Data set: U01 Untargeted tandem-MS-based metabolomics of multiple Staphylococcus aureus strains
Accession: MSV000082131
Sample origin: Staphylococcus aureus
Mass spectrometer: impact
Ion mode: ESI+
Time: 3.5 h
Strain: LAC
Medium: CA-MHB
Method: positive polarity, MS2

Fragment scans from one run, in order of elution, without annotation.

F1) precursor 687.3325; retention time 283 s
120.080|3
157.097|2
167.081|11
171.077|4
183.149|4
184.108|4
185.092|6
189.087|7
195.076|4
212.103|20
217.082|23
218.085|3
229.154|100
230.158|13
235.108|3
288.119|9
309.145|8
310.149|2
314.149|4
326.173|3
332.160|4
343.198|4
350.134|3
401.180|3
419.192|3
423.224|3
440.250|14
441.254|3
472.206|2
516.211|5
534.219|20
535.224|6
605.256|3
619.279|2
619.305|2
647.305|6

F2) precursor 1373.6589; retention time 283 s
212.103|11
229.155|24
230.158|3
343.200|2
440.250|58
441.253|13
516.208|3
534.218|12
535.223|3
553.334|9
554.338|3
601.258|2
603.261|2
619.275|4
647.302|7
706.298|2
718.338|3
755.392|4
803.320|4
821.333|11
822.332|4
827.357|2
906.421|6
907.429|3
916.405|13
917.407|7
934.416|67
935.420|30
936.423|10
1086.544|5
1087.548|3
1145.511|9
1146.513|6
1356.638|3
1357.639|3
1373.660|100

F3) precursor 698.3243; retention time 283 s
157.095|2
167.081|10
171.077|4
183.149|8
185.091|5
189.087|10
195.075|4
211.145|3
212.102|18
215.136|3
217.082|33
217.130|2
218.086|3
229.154|100
230.112|3
230.158|13
288.118|9
309.146|9
314.146|2
326.169|3
343.196|2
423.225|3
440.249|12
441.251|4
462.231|3
472.207|3
516.209|3
534.219|14
535.220|4
554.767|5
555.269|3
575.317|2
605.257|3
619.310|3
647.298|4
690.336|2

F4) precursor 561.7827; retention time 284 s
120.081|5
127.087|4
133.060|3
136.075|50
137.078|5
155.080|22
183.149|24
184.151|4
211.146|4
213.085|20
214.091|3
217.134|37
218.136|5
224.139|4
229.154|4
230.113|100
231.116|16
235.143|33
236.144|4
240.170|7
244.129|4
245.128|18
246.134|5
252.133|14
263.138|12
264.143|3
337.223|39
338.227|8
360.194|3
365.219|27
366.220|8
399.201|10
430.716|4
484.284|5
512.287|3
527.297|4

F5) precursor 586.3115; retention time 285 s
86.094|15
102.053|12
120.079|12
136.075|62
155.081|60
183.148|54
184.109|12
187.069|14
197.128|56
204.096|29
211.143|14
212.102|38
213.087|26
215.139|19
217.133|48
225.124|18
226.121|14
229.154|15
230.113|20
235.143|40
240.170|13
243.133|12
244.132|12
245.128|30
252.133|46
263.139|24
284.122|35
301.150|83
302.150|12
326.177|11
337.222|100
338.226|14
354.166|27
365.217|38
399.201|16
581.344|15

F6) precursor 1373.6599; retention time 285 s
212.104|10
229.154|29
230.156|3
419.195|3
440.249|66
441.253|17
516.210|3
534.219|11
553.332|8
554.335|4
594.320|3
601.268|3
603.259|3
619.274|5
647.297|8
706.314|3
718.337|3
755.400|7
803.323|4
821.327|13
822.331|6
906.423|5
907.423|3
916.408|16
917.408|8
934.283|3
934.413|74
935.419|36
936.421|11
1086.550|6
1087.553|3
1145.508|9
1146.522|5
1355.653|4
1356.649|3
1373.658|100

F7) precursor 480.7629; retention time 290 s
110.069|17
116.070|33
120.082|18
136.075|80
140.144|15
147.076|39
155.082|100
169.131|55
183.149|82
185.163|17
197.128|30
198.123|15
211.143|34
213.159|14
217.132|79
218.135|20
226.120|63
227.106|16
229.154|19
235.144|55
239.213|26
244.128|54
245.129|95
252.135|17
254.146|18
263.139|22
280.165|14
300.193|13
302.151|20
310.211|23
325.186|38
337.222|33
365.215|19
399.201|95
422.234|17
454.272|24

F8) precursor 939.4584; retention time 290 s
86.096|30
173.127|24
183.150|30
186.124|100
187.122|24
201.121|30
214.120|47
215.140|43
217.130|26
226.112|25
227.102|23
229.153|50
230.113|63
244.131|36
245.130|33
284.126|43
323.172|26
328.111|22
341.181|25
344.183|67
346.123|25
360.193|30
365.219|34
397.208|63
428.214|33
430.225|24
440.248|21
496.282|33
527.281|44
528.284|27
588.306|49
589.206|22
610.326|30
625.320|41
709.389|27
838.429|26

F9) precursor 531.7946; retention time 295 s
126.093|9
142.122|26
155.082|44
169.135|17
172.115|25
173.127|10
183.111|13
183.148|28
187.106|32
195.114|14
197.129|13
211.143|30
215.139|79
216.138|12
217.131|11
219.131|21
225.160|11
226.116|10
226.163|9
229.155|100
230.159|12
244.130|39
245.131|15
256.132|13
273.162|46
284.123|63
294.182|9
296.194|13
301.153|15
308.195|11
312.194|10
369.214|15
391.235|9
397.208|20
409.244|12
426.269|9

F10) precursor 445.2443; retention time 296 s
119.048|3
120.080|9
127.086|14
136.075|100
137.077|10
155.081|38
156.084|3
183.149|7
217.133|61
218.136|10
226.156|2
229.154|89
230.157|11
233.130|4
235.144|36
236.146|5
240.168|2
245.128|43
246.131|5
252.133|5
254.149|4
261.123|4
263.138|11
270.144|4
286.175|26
287.177|5
302.148|8
337.223|4
342.178|3
360.192|3
371.207|5
383.228|26
384.231|6
399.202|18
400.206|5
408.192|2

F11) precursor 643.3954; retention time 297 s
120.079|6
147.076|19
155.082|10
169.134|12
183.149|28
185.166|8
186.122|7
197.128|11
198.126|7
211.144|21
213.160|12
217.133|32
218.138|7
226.120|29
227.104|12
229.154|88
230.158|15
244.129|100
245.129|23
251.149|12
268.169|11
274.154|7
302.148|7
310.211|9
325.188|27
326.188|7
342.239|12
351.204|10
364.234|11
376.194|6
387.239|15
422.239|11
438.272|16
521.305|6
574.376|9
634.388|13

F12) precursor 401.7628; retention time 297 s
86.095|5
110.070|51
120.081|3
136.072|3
138.067|13
154.158|3
162.110|3
166.060|31
167.065|6
169.132|3
178.132|23
183.149|28
205.141|4
206.127|5
211.143|10
223.154|46
224.158|11
229.154|34
230.156|3
233.143|9
234.123|27
235.129|7
249.096|3
251.149|100
252.155|21
261.133|17
279.147|12
280.149|3
287.189|3
324.224|3
346.226|5
364.232|35
365.240|10
375.656|3
376.197|28
377.202|3

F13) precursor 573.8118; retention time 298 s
118.085|13
120.080|28
167.117|13
171.148|100
172.151|13
195.113|24
199.107|68
199.143|36
209.092|11
217.134|44
227.102|80
229.118|35
245.127|61
247.129|12
292.166|16
326.171|22
342.181|69
343.185|18
344.181|96
345.184|13
358.212|25
425.212|12
426.217|32
427.269|35
428.273|12
455.264|91
456.268|29
472.292|49
473.294|17
474.742|77
475.244|43
475.745|13
486.270|23
555.328|25
556.333|12
566.298|15

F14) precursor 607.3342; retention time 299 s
86.096|3
120.080|5
133.059|6
136.075|17
155.082|12
183.149|24
185.164|17
211.145|4
213.087|20
213.159|13
217.134|13
229.154|6
230.113|100
231.116|10
233.128|6
245.127|15
246.129|3
252.136|11
261.125|5
268.164|3
269.161|3
310.216|3
337.223|31
338.229|6
365.216|17
366.218|3
376.219|4
388.189|3
399.206|6
408.191|3
484.287|4
562.264|4
581.348|5
592.349|3
594.324|7
595.330|4

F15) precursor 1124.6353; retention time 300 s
199.144|2
342.181|9
344.181|9
427.270|2
454.230|5
455.264|11
456.268|3
472.240|10
472.290|4
473.243|2
486.270|3
554.332|2
555.330|4
583.323|42
584.326|14
585.329|4
653.402|9
654.403|4
682.393|6
683.394|2
753.465|2
781.460|53
782.463|24
783.466|6
827.431|2
829.445|2
909.473|2
926.498|100
927.500|51
928.503|14
929.508|2
1124.634|88

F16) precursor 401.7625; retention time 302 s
86.094|5
110.071|41
110.116|3
111.072|3
116.070|6
136.076|9
138.065|5
166.060|39
167.064|7
178.132|18
183.148|15
211.143|6
218.122|3
221.104|16
223.154|31
224.157|5
229.154|32
230.158|3
233.141|7
234.124|25
249.098|16
251.108|3
251.149|100
252.156|13
261.131|19
262.135|4
279.143|15
280.152|3
331.179|3
346.226|4
362.183|5
363.186|3
364.233|37
365.238|5
376.198|27
377.200|4

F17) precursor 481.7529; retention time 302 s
110.069|14
120.081|100
121.082|10
130.086|4
136.073|4
141.101|4
169.096|10
169.133|7
171.111|6
183.146|9
199.108|34
211.143|8
213.121|9
217.133|41
218.134|6
223.108|16
223.149|6
226.117|5
227.102|59
228.112|4
229.154|12
239.212|6
244.134|6
245.126|30
246.133|6
251.149|8
268.169|4
298.177|12
326.171|24
327.168|5
329.149|4
346.181|6
374.171|7
443.228|4
461.286|6
471.219|12

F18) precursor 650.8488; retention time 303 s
86.094|7
133.061|6
136.074|11
147.078|4
155.082|13
169.133|5
173.127|22
183.148|31
201.123|37
211.146|15
212.101|7
213.087|13
213.160|5
217.134|16
229.155|25
230.114|100
230.156|5
231.117|7
233.128|5
240.171|6
244.129|19
245.129|20
252.135|10
263.137|5
268.168|4
298.179|6
300.190|23
301.196|6
337.222|43
338.223|7
365.218|18
399.204|5
560.301|4
594.326|9
595.323|5
609.341|8

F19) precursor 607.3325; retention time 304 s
110.071|9
120.081|17
136.074|21
155.081|38
171.149|15
183.148|44
185.165|19
201.120|14
211.143|16
212.101|36
213.087|30
213.162|28
217.127|21
218.136|11
226.121|20
227.105|11
229.155|65
230.114|100
230.160|11
231.111|20
235.146|10
245.128|32
252.135|14
261.125|11
263.140|15
325.190|14
329.182|19
337.223|37
342.186|11
365.220|39
399.201|16
422.237|14
428.212|11
455.271|11
583.320|15
594.327|10

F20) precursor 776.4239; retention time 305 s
148.061|4
169.130|5
183.149|3
197.128|12
215.139|6
217.132|5
229.155|10
230.113|20
244.130|6
245.114|100
246.117|10
296.196|13
298.179|4
331.161|12
337.228|4
342.181|10
355.163|5
395.267|8
397.245|6
427.268|4
428.213|13
455.266|9
472.293|5
486.274|6
496.313|4
527.284|6
530.298|4
583.324|30
584.325|10
608.338|4
626.350|8
707.413|9
708.407|6
725.417|18
726.420|8
774.416|3

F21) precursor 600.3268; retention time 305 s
110.073|14
120.078|16
127.085|19
136.075|46
155.080|52
167.080|17
183.148|65
184.109|16
198.078|16
212.104|62
213.087|23
215.103|33
217.133|64
226.117|17
227.103|14
229.155|47
232.132|26
235.144|46
240.171|18
244.129|15
245.126|53
246.130|14
252.135|29
263.139|23
266.150|31
284.126|14
312.155|24
329.183|100
330.179|22
337.223|99
338.227|21
344.184|18
360.191|17
365.219|67
399.200|24
583.322|15

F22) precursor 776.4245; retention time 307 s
120.080|4
148.060|5
169.133|6
197.129|11
209.093|4
217.135|4
230.114|21
245.113|100
246.116|13
296.197|18
298.175|4
331.160|13
342.181|11
355.160|7
358.214|4
395.267|7
397.245|6
427.271|6
428.213|10
430.227|5
455.264|11
456.268|3
472.291|7
486.273|5
496.314|5
527.283|5
555.327|5
583.323|35
584.326|11
608.343|6
626.351|10
682.395|4
707.409|12
708.407|6
725.417|21
726.423|9

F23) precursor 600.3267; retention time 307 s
120.080|20
136.075|42
143.116|58
155.079|42
171.112|47
183.148|35
199.108|28
211.144|21
212.103|47
215.104|19
217.133|96
227.102|74
229.118|31
229.154|29
232.129|24
235.144|57
245.126|61
252.135|36
263.138|24
266.150|27
270.179|22
312.154|25
326.170|16
329.181|100
337.223|98
338.226|20
342.181|48
344.182|69
365.218|54
399.206|19
427.271|17
455.265|36
472.288|31
555.331|17
583.324|59
584.327|23

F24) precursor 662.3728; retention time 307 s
120.079|4
169.135|5
171.116|3
181.097|3
197.127|5
199.110|6
209.093|4
217.132|6
229.157|5
230.113|7
245.113|100
246.116|9
296.197|6
297.190|3
298.176|15
299.179|3
342.182|10
355.161|5
358.211|3
369.248|4
395.266|3
397.244|15
398.247|5
427.268|3
455.265|10
456.267|4
468.315|3
472.292|4
478.302|3
496.312|18
497.317|5
555.331|3
556.331|3
583.325|19
584.326|7
593.363|3

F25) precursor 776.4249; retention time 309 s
169.132|8
181.097|4
197.128|11
215.140|5
217.132|4
229.155|5
230.114|17
245.113|100
246.117|11
296.196|17
298.175|4
331.160|15
342.179|8
355.161|7
358.212|4
395.264|7
397.245|7
427.271|4
428.214|25
429.217|7
430.225|4
455.266|11
456.265|4
472.291|7
486.269|5
496.311|5
555.330|5
583.323|35
584.327|10
608.339|4
626.350|8
627.354|4
707.408|13
708.407|6
725.419|19
726.419|8

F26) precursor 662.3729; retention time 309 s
101.069|4
120.080|3
148.059|4
169.134|7
171.112|3
185.164|3
195.114|3
197.128|8
199.108|6
209.093|5
217.132|5
227.104|3
229.155|7
230.113|4
245.113|100
246.115|11
296.197|7
297.188|5
298.176|15
342.180|12
355.161|7
369.250|4
395.266|3
397.244|22
398.249|4
427.266|4
455.265|13
468.320|4
472.291|5
486.269|3
496.311|17
497.317|5
555.330|4
583.322|19
584.326|7
593.363|3

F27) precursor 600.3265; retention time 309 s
120.079|24
136.074|69
143.115|18
155.082|45
171.111|19
183.149|48
197.127|16
199.105|38
212.101|50
212.141|14
213.089|21
215.100|19
217.134|97
227.101|47
229.118|16
229.158|34
232.129|38
235.145|42
245.119|72
252.132|18
263.139|48
266.149|14
268.163|14
312.162|24
329.181|88
330.180|15
337.223|100
338.225|21
342.181|33
343.179|15
344.184|39
365.218|60
399.202|25
455.266|28
583.320|29
584.318|21

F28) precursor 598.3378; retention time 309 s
120.081|22
136.073|46
155.081|40
169.134|19
171.112|36
171.147|26
183.150|46
197.125|30
199.110|29
211.147|20
212.101|46
213.092|17
215.100|17
217.132|57
226.120|30
227.103|61
229.120|21
229.154|31
230.117|18
232.130|28
235.143|51
245.122|100
252.138|30
263.139|29
296.195|20
329.182|40
330.188|17
337.227|64
338.228|17
342.180|31
344.186|48
365.218|45
399.202|18
455.268|31
583.328|35
584.332|18

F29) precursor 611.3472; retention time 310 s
120.080|7
136.075|3
148.060|4
167.083|4
169.133|17
171.150|3
183.147|6
195.113|7
197.129|28
201.123|9
209.092|5
211.144|5
212.102|9
217.132|10
227.103|4
229.153|5
242.151|4
245.113|100
246.117|11
296.197|26
342.182|15
343.186|5
355.160|7
358.214|5
367.271|4
393.245|4
395.267|15
427.268|6
455.266|15
456.273|5
472.288|5
486.266|3
492.319|7
555.331|6
583.324|19
584.326|7

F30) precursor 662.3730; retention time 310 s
120.081|7
169.135|13
183.149|6
185.165|9
197.127|12
199.108|6
211.144|5
213.161|6
217.134|5
227.100|4
229.154|28
230.113|8
230.158|4
244.128|11
245.113|100
246.121|10
296.195|7
298.174|17
342.182|14
344.182|4
355.157|5
363.175|6
369.249|4
397.245|19
398.251|4
407.205|7
427.269|6
455.265|11
472.291|6
476.264|6
486.267|4
496.313|18
497.320|5
555.331|4
556.339|6
583.323|26
